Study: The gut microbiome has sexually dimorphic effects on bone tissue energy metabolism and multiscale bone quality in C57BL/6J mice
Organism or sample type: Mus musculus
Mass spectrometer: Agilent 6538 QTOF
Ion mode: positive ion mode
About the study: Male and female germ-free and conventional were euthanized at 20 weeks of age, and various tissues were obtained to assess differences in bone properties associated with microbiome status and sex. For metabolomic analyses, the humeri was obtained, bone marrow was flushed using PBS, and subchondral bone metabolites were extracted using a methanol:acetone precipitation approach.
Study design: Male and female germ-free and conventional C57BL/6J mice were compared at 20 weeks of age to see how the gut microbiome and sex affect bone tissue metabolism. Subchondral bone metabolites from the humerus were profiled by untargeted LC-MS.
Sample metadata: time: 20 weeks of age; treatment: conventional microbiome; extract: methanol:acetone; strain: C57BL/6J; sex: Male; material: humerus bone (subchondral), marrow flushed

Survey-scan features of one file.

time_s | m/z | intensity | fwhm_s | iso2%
1236 | 250.174 | 1.2e3 | 14 | -
1237 | 164.916 | 1.4e3 | 20 | -
1238 | 217.097 | 4.3e3 | 30 | -
1240 | 102.951 | 1.8e3 | 26 | -
1240 | 111.943 | 1.6e3 | 38 | -
1241 | 124.012 | 1.7e3 | 53 | -
1241 | 1521.954 | 1.4e3 | 72 | -
1242 | 217.103 | 3.5e3 | 22 | -
1242 | 118.907 | 2.5e3 | 26 | -
1242 | 105.940 | 1.4e3 | 22 | -
1242 | 116.958 | 1.0e3 | 12 | -
1244 | 110.970 | 1.5e3 | 11 | -
1244 | 305.239 | 1.5e3 | 82 | -
1244 | 441.287 | 1.1e3 | 10 | -
1244 | 248.893 | 1.0e3 | 14 | -
1245 | 111.940 | 2.1e3 | 22 | -
1245 | 158.946 | 1.4e3 | 34 | -
1245 | 105.068 | 1.3e3 | 29 | -
1245 | 111.965 | 1.3e3 | 22 | -
1245 | 178.903 | 1.2e3 | 11 | -
1247 | 133.008 | 1.3e3 | 25 | -
1247 | 220.870 | 1.3e3 | 12 | -
1247 | 267.113 | 1.1e3 | 11 | -
1247 | 246.857 | 1.1e3 | 25 | -
1248 | 413.261 | 3.3e3 | 144 | -
1248 | 128.960 | 1.7e3 | 12 | -
1248 | 126.062 | 1.4e3 | 19 | -
1248 | 243.936 | 1.3e3 | 5 | -
1249 | 110.974 | 1.5e3 | 27 | -
1249 | 112.987 | 1.2e3 | 23 | -
1251 | 1543.934 | 1.2e3 | 38 | -
1252 | 134.940 | 2.4e3 | 42 | -
1252 | 161.977 | 1.9e3 | 52 | -
1252 | 215.119 | 1.2e3 | 10 | -
1252 | 321.236 | 9.3e2 | 11 | -
1253 | 176.986 | 1.9e3 | 49 | -
1253 | 146.077 | 1.5e3 | 11 | -
1255 | 102.053 | 2.1e3 | 42 | -
1256 | 195.909 | 3.8e3 | 131 | -
1256 | 110.970 | 1.5e3 | 15 | -
1256 | 178.024 | 1.5e3 | 20 | -
1256 | 193.928 | 1.0e3 | 12 | -
1257 | 193.972 | 1.6e3 | 37 | -
1259 | 158.972 | 3.2e3 | 40 | -
1259 | 110.956 | 1.9e3 | 19 | -
1260 | 130.922 | 3.9e3 | 146 | -
1260 | 353.263 | 3.0e3 | 187 | -
1260 | 145.925 | 1.5e3 | 37 | -
1260 | 220.932 | 1.4e3 | 26 | -
1260 | 245.095 | 1.4e3 | 76 | -
1260 | 231.905 | 1.1e3 | 19 | -
1262 | 142.974 | 3.3e3 | 35 | -
1262 | 285.276 | 2.8e3 | 15 | -
1262 | 156.887 | 1.4e3 | 16 | -
1262 | 156.957 | 1.4e3 | 60 | -
1262 | 226.906 | 1.3e3 | 22 | -
1263 | 143.991 | 1.6e3 | 12 | -
1263 | 167.913 | 1.3e3 | 30 | -
1263 | 114.985 | 1.0e3 | 20 | -
1264 | 114.955 | 3.3e3 | 11 | -
1264 | 214.910 | 3.0e3 | 23 | -
1264 | 1243.957 | 2.5e3 | 262 | -
1264 | 137.958 | 2.3e3 | 20 | -
1264 | 149.901 | 2.2e3 | 35 | -
1266 | 130.998 | 3.1e3 | 54 | -
1266 | 267.113 | 1.3e3 | 8 | -
1266 | 269.129 | 1.3e3 | 31 | -
1266 | 126.124 | 1.1e3 | 18 | -
1267 | 297.164 | 1.6e3 | 44 | -
1267 | 105.008 | 1.2e3 | 19 | -
1270 | 120.968 | 3.8e3 | 8 | -
1270 | 114.951 | 2.7e3 | 12 | -
1270 | 173.076 | 9.8e2 | 11 | -
1271 | 190.927 | 1.1e3 | 19 | -
1272 | 114.088 | 8.2e2 | 10 | -
1275 | 217.103 | 4.9e3 | 27 | -
1275 | 102.951 | 1.7e3 | 26 | -
1275 | 110.067 | 1.5e3 | 29 | -
1277 | 257.242 | 4.7e3 | 46 | -
1277 | 381.291 | 1.7e3 | 101 | -
1277 | 215.119 | 1.2e3 | 11 | -
1277 | 259.125 | 1.0e3 | 20 | -
1277 | 233.109 | 9.3e2 | 14 | -
1278 | 301.134 | 2.0e3 | 40 | -
1278 | 323.221 | 1.1e3 | 18 | -
1279 | 305.148 | 1.5e3 | 20 | -
1281 | 285.271 | 3.5e3 | 30 | -
1281 | 425.210 | 1.8e3 | 44 | -
1281 | 126.961 | 1.3e3 | 12 | -
1282 | 110.056 | 1.3e3 | 35 | -
1282 | 130.978 | 1.3e3 | 12 | -
1283 | 285.276 | 2.8e3 | 18 | -
1283 | 193.991 | 1.4e3 | 14 | -
1283 | 143.995 | 1.3e3 | 25 | -
1283 | 156.957 | 1.2e3 | 12 | -
1283 | 265.881 | 1.2e3 | 12 | -
1285 | 288.918 | 1.2e3 | 20 | -
1285 | 250.174 | 1.2e3 | 67 | -
1285 | 205.905 | 9.8e2 | 12 | -
1287 | 114.088 | 1.0e3 | 5 | -
